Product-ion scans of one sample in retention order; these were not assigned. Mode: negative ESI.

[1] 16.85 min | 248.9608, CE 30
picco 112.985 int. 100

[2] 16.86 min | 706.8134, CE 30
picco 94.925 int. 20
picco 102.956 int. 24
picco 104.954 int. 32
picco 112.985 int. 19
picco 160.915 int. 8
picco 170.944 int. 17
picco 172.941 int. 11
picco 230.900 int. 100
picco 238.931 int. 25
picco 240.929 int. 24
picco 257.968 int. 9
picco 298.887 int. 56
picco 306.918 int. 11
picco 405.349 int. 8

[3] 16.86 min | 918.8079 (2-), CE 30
picco 102.956 int. 13
picco 112.985 int. 28
picco 173.491 int. 20
picco 238.932 int. 61
picco 248.961 int. 41
picco 306.919 int. 100
picco 316.949 int. 28
picco 374.907 int. 59
picco 384.935 int. 13
picco 409.379 int. 13
picco 442.894 int. 30
picco 627.803 int. 12
picco 1034.182 int. 12
picco 1641.315 int. 13

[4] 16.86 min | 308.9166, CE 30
picco 102.956 int. 5
picco 104.954 int. 100
picco 112.985 int. 13

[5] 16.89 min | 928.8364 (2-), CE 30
picco 112.985 int. 27
picco 169.454 int. 12
picco 173.486 int. 100
picco 180.973 int. 18
picco 241.561 int. 12
picco 248.960 int. 94
picco 293.087 int. 12
picco 316.947 int. 85
picco 320.137 int. 14
picco 384.936 int. 45
picco 406.193 int. 13
picco 452.924 int. 22
picco 1216.901 int. 14
picco 1554.564 int. 13

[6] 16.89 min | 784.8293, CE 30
picco 102.957 int. 15
picco 104.954 int. 54
picco 112.986 int. 39
picco 172.941 int. 17
picco 180.973 int. 18
picco 240.928 int. 100
picco 248.961 int. 47
picco 308.917 int. 62
picco 407.350 int. 13
picco 407.381 int. 16
picco 509.213 int. 12
picco 597.494 int. 13
picco 625.521 int. 13
picco 634.018 int. 12

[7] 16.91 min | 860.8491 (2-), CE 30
picco 112.986 int. 23
picco 173.488 int. 47
picco 180.973 int. 22
picco 197.696 int. 6
picco 238.932 int. 6
picco 248.961 int. 100
picco 316.948 int. 94
picco 384.935 int. 40
picco 406.406 int. 8
picco 406.468 int. 7
picco 452.925 int. 12
picco 816.363 int. 7
picco 1054.430 int. 6
picco 1490.494 int. 7

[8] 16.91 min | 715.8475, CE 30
picco 76.967 int. 16
picco 102.956 int. 65
picco 112.986 int. 75
picco 171.195 int. 18
picco 180.972 int. 24
picco 238.932 int. 100
picco 239.935 int. 28
picco 248.960 int. 35
picco 306.919 int. 32
picco 334.103 int. 17
picco 373.687 int. 15
picco 407.438 int. 16
picco 544.766 int. 15
picco 623.123 int. 17

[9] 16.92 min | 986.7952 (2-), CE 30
picco 76.507 int. 29
picco 102.956 int. 32
picco 112.986 int. 55
picco 125.366 int. 29
picco 173.482 int. 52
picco 173.491 int. 88
picco 238.931 int. 40
picco 306.919 int. 100
picco 311.891 int. 31
picco 316.947 int. 34
picco 374.907 int. 55
picco 442.896 int. 47
picco 1023.934 int. 30
picco 1696.219 int. 40

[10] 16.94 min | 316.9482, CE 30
picco 112.985 int. 100

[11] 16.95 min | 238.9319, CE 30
picco 102.957 int. 100
picco 112.985 int. 4
picco 164.895 int. 13
picco 195.139 int. 6

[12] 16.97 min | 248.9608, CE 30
picco 112.985 int. 100

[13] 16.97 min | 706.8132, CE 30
picco 94.925 int. 29
picco 102.957 int. 34
picco 104.954 int. 21
picco 112.985 int. 25
picco 162.912 int. 10
picco 172.941 int. 10
picco 229.069 int. 9
picco 230.900 int. 100
picco 238.931 int. 33
picco 240.929 int. 28
picco 298.887 int. 54
picco 306.920 int. 17
picco 308.916 int. 13
picco 596.361 int. 9

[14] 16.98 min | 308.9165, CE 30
picco 102.957 int. 3
picco 104.954 int. 100
picco 112.986 int. 14

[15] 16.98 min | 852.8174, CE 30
picco 85.878 int. 23
picco 92.938 int. 29
picco 104.954 int. 33
picco 112.985 int. 67
picco 158.943 int. 25
picco 240.929 int. 86
picco 248.960 int. 42
picco 305.940 int. 23
picco 306.918 int. 31
picco 308.916 int. 100
picco 364.871 int. 28
picco 496.501 int. 24
picco 526.095 int. 26
picco 647.239 int. 24

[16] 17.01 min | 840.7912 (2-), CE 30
picco 173.488 int. 69
picco 187.826 int. 13
picco 228.903 int. 47
picco 238.932 int. 39
picco 296.457 int. 13
picco 296.890 int. 100
picco 306.920 int. 68
picco 364.878 int. 60
picco 374.908 int. 24
picco 407.648 int. 13
picco 432.866 int. 24
picco 577.197 int. 15
picco 642.117 int. 14
picco 1009.860 int. 15

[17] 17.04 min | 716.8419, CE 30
picco 83.060 int. 6
picco 102.957 int. 14
picco 104.954 int. 56
picco 112.986 int. 36
picco 172.941 int. 26
picco 180.973 int. 17
picco 182.166 int. 8
picco 238.932 int. 19
picco 240.929 int. 100
picco 248.960 int. 30
picco 274.247 int. 7
picco 308.917 int. 40
picco 316.949 int. 8
picco 709.118 int. 7

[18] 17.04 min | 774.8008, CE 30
picco 102.957 int. 22
picco 104.954 int. 17
picco 112.985 int. 16
picco 170.944 int. 11
picco 220.822 int. 11
picco 230.900 int. 100
picco 238.931 int. 26
picco 240.929 int. 27
picco 298.888 int. 86
picco 306.920 int. 13
picco 345.284 int. 12
picco 431.436 int. 12
picco 647.506 int. 13
picco 765.923 int. 14

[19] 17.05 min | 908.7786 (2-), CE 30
picco 148.809 int. 34
picco 148.817 int. 55
picco 148.825 int. 39
picco 148.834 int. 89
picco 148.843 int. 47
picco 148.851 int. 41
picco 173.485 int. 39
picco 228.904 int. 35
picco 296.890 int. 100
picco 306.919 int. 32
picco 364.878 int. 45
picco 532.280 int. 24
picco 620.940 int. 23
picco 1101.727 int. 23

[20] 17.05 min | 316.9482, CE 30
picco 112.985 int. 100

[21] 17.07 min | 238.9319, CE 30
picco 102.957 int. 100
picco 112.986 int. 5
picco 126.905 int. 4
picco 158.926 int. 3
picco 163.888 int. 3
picco 164.896 int. 15
picco 195.140 int. 6

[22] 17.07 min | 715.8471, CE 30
picco 102.956 int. 50
picco 112.986 int. 100
picco 170.944 int. 30
picco 180.972 int. 22
picco 238.932 int. 83
picco 239.935 int. 38
picco 240.929 int. 21
picco 248.961 int. 33
picco 306.919 int. 25
picco 307.923 int. 24
picco 346.723 int. 18
picco 405.791 int. 20
picco 470.011 int. 18
picco 699.112 int. 17

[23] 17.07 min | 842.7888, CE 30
picco 79.111 int. 24
picco 92.919 int. 22
picco 94.107 int. 21
picco 94.925 int. 27
picco 102.956 int. 43
picco 103.995 int. 24
picco 112.985 int. 37
picco 221.893 int. 27
picco 230.900 int. 100
picco 238.931 int. 58
picco 240.928 int. 52
picco 298.887 int. 98

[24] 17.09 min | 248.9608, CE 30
picco 112.985 int. 100

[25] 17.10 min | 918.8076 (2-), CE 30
picco 103.480 int. 12
picco 112.986 int. 18
picco 173.487 int. 43
picco 238.932 int. 52
picco 248.961 int. 32
picco 306.919 int. 100
picco 316.949 int. 21
picco 345.170 int. 12
picco 358.843 int. 13
picco 374.908 int. 57
picco 384.936 int. 18
picco 409.288 int. 14
picco 442.897 int. 32
picco 1223.475 int. 14

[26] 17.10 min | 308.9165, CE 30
picco 102.957 int. 3
picco 104.954 int. 100
picco 112.986 int. 15

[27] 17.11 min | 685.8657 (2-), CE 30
picco 102.956 int. 23
picco 112.985 int. 100
picco 148.816 int. 24
picco 148.824 int. 26
picco 148.832 int. 60
picco 148.841 int. 30
picco 148.849 int. 25
picco 148.857 int. 18
picco 173.492 int. 27
picco 180.972 int. 18
picco 238.931 int. 46
picco 248.960 int. 78
picco 306.920 int. 56
picco 316.948 int. 34

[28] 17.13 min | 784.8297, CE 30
picco 102.957 int. 11
picco 104.954 int. 45
picco 112.986 int. 31
picco 172.942 int. 21
picco 180.974 int. 10
picco 238.933 int. 14
picco 240.929 int. 100
picco 248.961 int. 32
picco 251.099 int. 8
picco 306.919 int. 12
picco 308.916 int. 49

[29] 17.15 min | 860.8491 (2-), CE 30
picco 76.483 int. 6
picco 112.986 int. 28
picco 173.485 int. 20
picco 180.973 int. 21
picco 248.961 int. 89
picco 316.948 int. 100
picco 324.592 int. 6
picco 384.936 int. 43
picco 452.924 int. 15
picco 520.915 int. 6
picco 630.952 int. 6
picco 1087.078 int. 6
picco 1114.827 int. 6
picco 1200.523 int. 6

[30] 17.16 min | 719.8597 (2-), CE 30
picco 102.956 int. 30
picco 109.420 int. 19
picco 112.985 int. 70
picco 126.905 int. 19
picco 173.483 int. 100
picco 173.493 int. 67
picco 180.973 int. 31
picco 238.932 int. 30
picco 248.960 int. 65
picco 306.920 int. 41
picco 316.949 int. 19
picco 472.089 int. 18
picco 547.310 int. 18
picco 686.804 int. 18

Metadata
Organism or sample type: Helicoverpa armigera
Instrument: Thermo Fusion Tribrid Orbitrap
Sample: time: late response (48 h); material: whole larvae; treatment: artificial diet (control); medium: artificial diet; method: negative mode; sample source: Late
Title: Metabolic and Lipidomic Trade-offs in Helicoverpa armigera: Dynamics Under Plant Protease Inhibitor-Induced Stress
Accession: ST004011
